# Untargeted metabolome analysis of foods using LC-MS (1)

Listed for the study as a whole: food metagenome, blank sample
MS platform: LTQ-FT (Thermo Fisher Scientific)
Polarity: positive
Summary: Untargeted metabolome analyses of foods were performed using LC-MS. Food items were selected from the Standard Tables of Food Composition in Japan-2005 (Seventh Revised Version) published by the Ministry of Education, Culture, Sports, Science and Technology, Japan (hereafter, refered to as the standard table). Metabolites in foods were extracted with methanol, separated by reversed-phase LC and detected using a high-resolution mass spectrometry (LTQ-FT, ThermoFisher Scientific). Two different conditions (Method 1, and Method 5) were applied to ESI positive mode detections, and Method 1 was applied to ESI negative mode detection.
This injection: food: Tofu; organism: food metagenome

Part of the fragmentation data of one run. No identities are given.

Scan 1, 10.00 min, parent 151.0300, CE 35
109.8637 100
127.8866 9
130.3880 4

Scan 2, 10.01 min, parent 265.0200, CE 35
223.8547 100
241.7891 15

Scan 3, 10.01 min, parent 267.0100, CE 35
225.8522 100
243.7195 16

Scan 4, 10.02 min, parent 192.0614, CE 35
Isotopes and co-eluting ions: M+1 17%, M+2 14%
155.9599 53
164.0426 34
169.0665 44
173.9538 28
179.9400 100

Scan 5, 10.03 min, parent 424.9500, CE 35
309.0486 8
310.0032 5
311.0234 31
312.0709 8
328.8073 9
351.0282 4
378.9911 3
382.8936 8
383.9285 100
400.3636 3
401.4612 12

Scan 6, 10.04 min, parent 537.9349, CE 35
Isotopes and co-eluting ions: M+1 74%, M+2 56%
423.9907 7
491.3085 10
492.0474 100
493.1140 23
496.8183 3
509.4722 11
510.1093 18
511.0406 10

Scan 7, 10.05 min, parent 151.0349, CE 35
109.8447 100
127.7807 8
130.3942 5

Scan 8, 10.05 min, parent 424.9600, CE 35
309.0812 6
310.0396 4
311.0621 34
311.8614 4
327.8000 3
328.9944 13
378.8830 9
383.0963 11
383.8765 100
401.2491 18
402.0290 4

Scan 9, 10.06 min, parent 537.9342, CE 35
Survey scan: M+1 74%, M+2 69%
424.1108 5
490.9343 9
491.9536 100
493.0113 23
508.8419 5
509.8542 27
510.9806 6

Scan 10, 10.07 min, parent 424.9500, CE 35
310.0700 3
310.9070 15
311.9905 5
378.9827 4
383.3780 21
384.0481 100
401.1225 11
401.8121 6

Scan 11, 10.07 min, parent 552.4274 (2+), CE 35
195.0257 8
371.8892 13
416.9144 7
437.1868 56
438.1751 38
439.1050 43
452.2431 15
477.9844 23
478.9890 33
491.2984 16
496.0825 20
506.1707 40
507.0746 100
507.8752 17
511.0574 20
520.7640 34
522.3188 34
523.1922 40
524.8309 17
528.9202 71
529.5536 20
534.2722 49
535.3734 9
656.9750 11

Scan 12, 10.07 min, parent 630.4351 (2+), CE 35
411.3011 3
454.1707 6
517.2106 23
524.8035 4
525.4904 6
526.1389 3
556.7724 7
558.1614 11
573.6669 17
583.1032 8
584.9736 100
595.0475 4
602.3511 5
603.7729 20
607.9286 19
608.6000 3
621.9357 17
1189.2506 3
